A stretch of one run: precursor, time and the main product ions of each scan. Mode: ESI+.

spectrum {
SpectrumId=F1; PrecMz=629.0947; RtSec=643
(629.094,100) (626.504,19) (625.499,17) (621.416,6) (563.378,6)
(505.335,9) (496.333,6) (447.295,8) (389.253,6) (317.170,16)
(249.060,5) (232.114,7) (203.094,9) (174.073,8)
}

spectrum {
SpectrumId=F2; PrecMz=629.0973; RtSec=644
(629.095,100) (626.507,13) (625.498,11) (621.414,12) (563.373,5)
(505.333,8) (447.294,12) (389.254,7) (365.146,4) (317.169,4)
(247.049,4) (232.116,5) (203.094,7) (174.072,8)
}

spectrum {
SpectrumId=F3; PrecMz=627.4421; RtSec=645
(625.503,35) (625.038,16) (624.032,100) (563.374,10) (542.008,10)
(505.336,7) (496.331,6) (447.297,9) (389.246,6) (232.113,12)
(203.092,6) (174.074,6) (155.079,8) (117.093,6)
}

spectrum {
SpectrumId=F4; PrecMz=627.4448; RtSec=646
(625.497,16) (625.030,14) (624.035,100) (542.007,9) (505.335,5)
(447.295,5) (389.251,7) (233.113,5) (232.115,11) (204.090,6)
(203.095,10) (174.073,11) (155.081,8) (117.091,5)
}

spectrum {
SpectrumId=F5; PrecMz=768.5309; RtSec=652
(768.529,100) (421.239,3) (353.306,3) (327.292,3) (312.296,17)
(311.292,55) (310.282,15) (309.278,59) (265.252,4)
}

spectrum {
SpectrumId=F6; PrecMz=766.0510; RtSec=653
(312.297,26) (311.294,100) (310.283,12) (310.248,5) (309.279,96)
}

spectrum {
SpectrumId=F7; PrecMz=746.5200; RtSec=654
(746.516,100) (312.301,15) (311.294,41) (310.285,16) (309.278,48)
}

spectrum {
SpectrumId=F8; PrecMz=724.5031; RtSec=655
(724.505,100) (312.297,11) (311.296,36) (310.284,8) (309.277,46)
(309.238,3) (265.253,3) (135.119,3) (133.087,2) (89.066,3)
}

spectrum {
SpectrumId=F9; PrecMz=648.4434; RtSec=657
(648.442,100) (621.418,8) (563.378,7) (505.334,7) (447.293,8)
(438.286,8) (389.249,9) (337.105,10) (249.062,5) (232.113,5)
(203.094,5) (174.073,7) (155.077,5) (117.091,4)
}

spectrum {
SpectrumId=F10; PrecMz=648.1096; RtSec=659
(648.108,100) (621.418,12) (563.377,9) (505.334,8) (467.312,7)
(447.292,8) (337.103,12) (261.136,9) (249.065,7) (233.114,7)
(232.113,8) (203.093,11) (174.071,9) (155.079,7)
}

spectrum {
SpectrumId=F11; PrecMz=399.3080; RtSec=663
(399.306,100) (397.423,27) (397.291,5) (396.419,57) (175.148,5)
(147.117,9) (116.974,6) (115.965,7) (109.105,5)
}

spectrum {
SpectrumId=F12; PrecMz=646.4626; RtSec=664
(644.444,28) (643.943,52) (643.440,100) (505.330,10) (447.296,12)
(438.289,9) (389.255,18) (371.239,11) (337.273,16) (337.165,10)
(232.117,12) (203.094,11) (174.073,17) (117.091,10)
}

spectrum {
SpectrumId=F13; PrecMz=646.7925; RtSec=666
(644.939,22) (644.450,45) (643.946,100) (643.443,82) (621.417,22)
(563.376,25) (505.334,23) (447.294,34) (409.779,23) (389.246,35)
(337.101,29) (319.184,20) (233.108,21) (174.071,24)
}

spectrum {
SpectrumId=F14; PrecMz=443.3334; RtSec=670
(443.333,100) (441.353,3) (441.310,6) (440.474,6) (389.172,8)
(333.106,4) (315.096,5) (259.036,7) (179.069,5) (177.032,4)
}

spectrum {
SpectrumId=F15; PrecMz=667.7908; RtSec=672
(667.789,100) (621.420,6) (563.379,6) (525.355,6) (505.335,7)
(467.810,5) (467.311,8) (448.297,5) (447.292,10) (409.270,7)
(389.250,7) (351.224,6) (309.279,5) (117.092,7)
}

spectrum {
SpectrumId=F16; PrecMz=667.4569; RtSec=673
(667.456,100) (621.421,7) (563.378,6) (505.336,6) (496.327,6)
(467.808,5) (447.292,10) (438.286,5) (409.267,9) (389.252,8)
(309.279,7) (203.094,4) (175.134,4) (117.093,7)
}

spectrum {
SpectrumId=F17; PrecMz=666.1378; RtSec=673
(663.470,53) (621.411,69) (563.381,72) (505.338,100) (496.332,60)
(467.305,64) (447.292,95) (438.289,55) (409.269,46) (389.251,76)
(380.244,44) (309.280,51) (175.135,55) (117.092,65)
}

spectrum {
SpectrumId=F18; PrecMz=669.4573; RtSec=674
(669.455,23) (667.789,100) (667.455,99) (563.377,4) (505.341,4)
(447.291,6) (438.287,5) (389.250,5)
}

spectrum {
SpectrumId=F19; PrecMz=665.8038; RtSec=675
(621.417,65) (563.377,61) (505.336,66) (496.328,39) (467.309,41)
(447.293,100) (438.289,62) (409.768,38) (389.250,51) (380.246,47)
(186.125,36) (175.134,46) (157.120,33) (117.092,53)
}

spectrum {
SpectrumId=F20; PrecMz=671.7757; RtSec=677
(669.960,15) (669.462,17) (669.126,10) (668.795,33) (668.458,88)
(668.124,100) (667.785,14) (621.413,10) (481.233,8) (447.295,9)
(365.146,8) (307.100,8) (232.113,9) (209.030,8)
}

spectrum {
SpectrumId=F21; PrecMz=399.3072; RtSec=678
(399.308,100) (397.371,5) (353.182,7) (352.682,23) (344.661,5)
(264.102,10) (248.077,4) (191.150,4) (149.133,7) (147.116,12)
(121.101,4) (116.974,5) (115.965,10)
}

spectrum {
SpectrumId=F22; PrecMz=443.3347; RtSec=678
(443.334,100) (403.204,3) (389.168,8) (354.675,10) (354.179,17)
(353.676,42) (353.179,44) (352.679,74) (344.666,6) (315.099,6)
(264.102,5) (259.037,4) (248.069,4) (179.066,4)
}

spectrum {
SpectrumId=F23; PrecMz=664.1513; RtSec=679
(621.412,32) (607.389,38) (552.331,36) (551.328,97) (505.335,31)
(496.328,29) (496.268,31) (495.265,100) (447.290,52) (438.786,34)
(409.267,48) (389.252,41) (380.249,30) (117.091,40)
}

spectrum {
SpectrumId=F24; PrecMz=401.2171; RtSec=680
(399.309,69) (354.177,22) (353.675,39) (353.180,45) (352.678,100)
(344.666,14) (278.080,9) (271.111,13) (266.096,9) (264.102,29)
(250.063,15) (248.070,26) (191.143,17) (147.118,22)
}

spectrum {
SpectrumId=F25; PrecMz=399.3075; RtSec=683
(399.309,100) (397.385,3) (353.686,5) (353.180,6) (352.679,11)
(344.664,4) (264.098,6) (248.072,6) (191.139,5) (161.133,3)
(147.117,7) (135.115,3) (115.962,6) (107.088,6)
}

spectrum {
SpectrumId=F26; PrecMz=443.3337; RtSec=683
(443.334,100) (389.171,10) (354.677,8) (354.178,5) (353.677,15)
(353.182,19) (352.678,38) (345.667,5) (315.095,4) (287.112,3)
(179.070,6)
}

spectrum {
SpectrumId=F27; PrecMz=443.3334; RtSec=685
(443.334,100) (441.316,3) (389.173,5) (179.068,6)
}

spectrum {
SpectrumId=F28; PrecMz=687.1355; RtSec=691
(687.135,100) (679.457,10) (621.413,5) (563.375,6) (560.364,4)
(505.330,5) (496.330,6) (467.806,4) (467.305,7) (438.286,6)
(389.255,5) (309.272,5) (174.075,4)
}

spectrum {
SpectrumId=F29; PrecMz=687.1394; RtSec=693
(687.139,100) (679.459,4) (641.926,5) (621.422,5) (563.376,7)
(505.337,7) (496.829,5) (467.313,5) (447.294,9) (438.283,5)
(409.268,5) (389.248,4) (261.135,6) (117.092,4)
}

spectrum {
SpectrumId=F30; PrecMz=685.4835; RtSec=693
(679.460,99) (563.387,67) (505.336,76) (496.335,74) (467.313,60)
(447.292,98) (438.284,84) (409.271,100) (389.248,64) (380.246,98)
(309.277,99) (261.135,60) (175.133,72) (117.092,67)
}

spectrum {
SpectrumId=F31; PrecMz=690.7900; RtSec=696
(688.484,13) (688.148,24) (687.809,62) (687.702,5) (687.470,100)
(687.139,99) (686.804,13) (621.415,6) (560.367,6) (481.228,6)
(247.049,5) (232.114,5) (203.094,5) (175.059,5)
}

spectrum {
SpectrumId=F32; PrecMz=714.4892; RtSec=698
(714.488,100) (311.288,6) (310.277,8) (309.278,45)
}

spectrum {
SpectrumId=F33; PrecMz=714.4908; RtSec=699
(714.489,100) (310.281,13) (309.278,44)
}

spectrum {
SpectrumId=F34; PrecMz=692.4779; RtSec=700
(692.477,100) (690.549,2) (621.422,3) (563.376,3) (505.334,2)
(423.183,3) (310.282,7) (309.280,38) (251.055,2) (247.048,3)
}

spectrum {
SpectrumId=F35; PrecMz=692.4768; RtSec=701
(692.477,100) (621.420,2) (563.385,2) (310.282,7) (309.279,34)
(209.034,2) (174.071,2)
}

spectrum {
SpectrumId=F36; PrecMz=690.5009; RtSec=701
(688.476,8) (688.141,13) (687.808,36) (687.471,90) (687.138,100)
(686.803,57) (563.379,4) (310.281,19) (309.280,55)
}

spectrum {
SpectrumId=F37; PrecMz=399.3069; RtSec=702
(399.306,100) (397.385,5) (175.148,4) (161.133,12) (147.116,8)
(146.104,4) (135.120,3) (121.104,5) (116.972,4) (115.965,7)
(109.102,4) (95.089,4)
}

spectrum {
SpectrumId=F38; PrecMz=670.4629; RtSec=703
(670.463,100) (310.285,4) (309.278,16) (309.244,2) (95.088,2)
}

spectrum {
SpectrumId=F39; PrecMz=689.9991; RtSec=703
(688.484,4) (688.143,15) (687.805,33) (687.472,66) (687.137,100)
(686.803,88) (310.280,10) (309.278,34)
}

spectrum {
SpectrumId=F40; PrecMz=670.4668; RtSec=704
(670.461,100) (667.553,2) (310.284,3) (309.277,20)
}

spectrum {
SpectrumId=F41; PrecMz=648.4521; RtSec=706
(648.450,100) (645.494,3) (339.292,2) (337.101,14) (333.206,6)
(309.279,3)
}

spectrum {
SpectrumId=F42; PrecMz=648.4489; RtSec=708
(648.454,100) (646.509,3) (645.507,3) (337.105,15) (334.201,3)
(333.204,9) (309.284,6) (115.967,5)
}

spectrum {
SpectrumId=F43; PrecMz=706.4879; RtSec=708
(706.484,100) (679.465,5) (621.412,5) (563.371,4) (505.335,5)
(496.334,4) (467.307,6) (447.295,6) (438.282,5) (409.268,4)
(389.253,5) (380.248,5) (365.136,18) (157.105,4)
}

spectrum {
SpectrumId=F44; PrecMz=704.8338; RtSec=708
(679.453,30) (621.414,27) (563.378,31) (554.374,30) (525.345,26)
(505.335,43) (496.333,43) (467.814,34) (467.309,31) (447.295,40)
(438.291,54) (409.269,35) (365.133,100) (117.093,31)
}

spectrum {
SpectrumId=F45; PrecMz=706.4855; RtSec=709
(706.487,100) (679.456,4) (563.375,4) (525.348,6) (505.327,4)
(496.327,6) (467.308,4) (447.293,6) (438.289,5) (409.269,5)
(365.139,13) (313.200,4) (175.131,4) (117.091,4)
}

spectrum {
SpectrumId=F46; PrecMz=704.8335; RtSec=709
(679.461,45) (525.350,34) (505.334,33) (496.323,23) (467.309,40)
(447.298,57) (438.785,24) (438.292,36) (409.766,35) (389.251,29)
(380.242,33) (365.135,100) (186.126,39) (117.091,34)
}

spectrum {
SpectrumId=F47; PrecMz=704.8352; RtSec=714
(679.457,62) (621.422,64) (563.372,44) (525.349,55) (505.334,69)
(467.810,41) (467.310,84) (447.294,60) (438.787,65) (438.285,75)
(409.268,68) (380.243,51) (365.132,100) (117.092,43)
}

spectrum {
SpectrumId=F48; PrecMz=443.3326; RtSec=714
(443.333,100) (441.314,3) (389.170,8) (334.111,3) (315.097,7)
(259.035,3) (179.067,5)
}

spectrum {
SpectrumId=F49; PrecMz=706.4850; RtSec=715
(706.486,100) (679.463,4) (621.422,3) (563.379,5) (525.350,3)
(505.336,4) (496.329,4) (467.308,4) (447.293,3) (438.288,5)
(409.270,5) (389.251,3) (380.244,5) (365.134,5)
}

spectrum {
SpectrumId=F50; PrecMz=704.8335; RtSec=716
(679.465,83) (621.414,59) (563.377,62) (525.353,54) (505.334,67)
(496.331,55) (467.310,78) (447.289,92) (438.287,100) (409.269,61)
(389.250,79) (380.247,86) (365.136,94) (186.126,43)
}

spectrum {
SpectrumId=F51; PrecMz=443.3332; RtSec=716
(443.335,100) (441.325,8) (389.167,9) (333.108,4) (315.095,10)
(259.033,4) (179.068,6) (115.965,4)
}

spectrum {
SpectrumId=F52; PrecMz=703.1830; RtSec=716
(679.462,58) (621.416,59) (563.377,48) (505.332,67) (496.829,48)
(496.328,75) (467.307,90) (447.292,70) (438.288,100) (409.271,78)
(389.250,84) (380.247,52) (365.139,57) (117.091,61)
}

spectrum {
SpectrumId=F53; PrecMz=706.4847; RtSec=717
(706.485,100) (679.468,4) (563.373,3) (496.831,3) (496.332,3)
(467.811,3) (467.310,6) (447.293,4) (438.287,4) (409.271,4)
(389.251,3) (380.247,4) (365.136,7) (117.092,3)
}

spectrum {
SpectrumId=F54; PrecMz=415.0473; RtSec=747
(283.027,31) (239.001,25) (230.996,6) (220.989,5) (212.984,9)
(195.008,10) (177.001,4) (150.983,13) (150.063,9) (149.060,100)
(105.034,29)
}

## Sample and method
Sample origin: Homo sapiens
Mass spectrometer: maXis
Study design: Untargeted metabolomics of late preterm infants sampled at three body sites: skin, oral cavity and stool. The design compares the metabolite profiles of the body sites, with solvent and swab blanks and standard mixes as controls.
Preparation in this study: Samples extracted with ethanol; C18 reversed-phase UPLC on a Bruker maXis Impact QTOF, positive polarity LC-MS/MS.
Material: feces
Method: C18 RP-UPLC maXis Impact positive mode
Clinical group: healthy late preterm infant
Tags: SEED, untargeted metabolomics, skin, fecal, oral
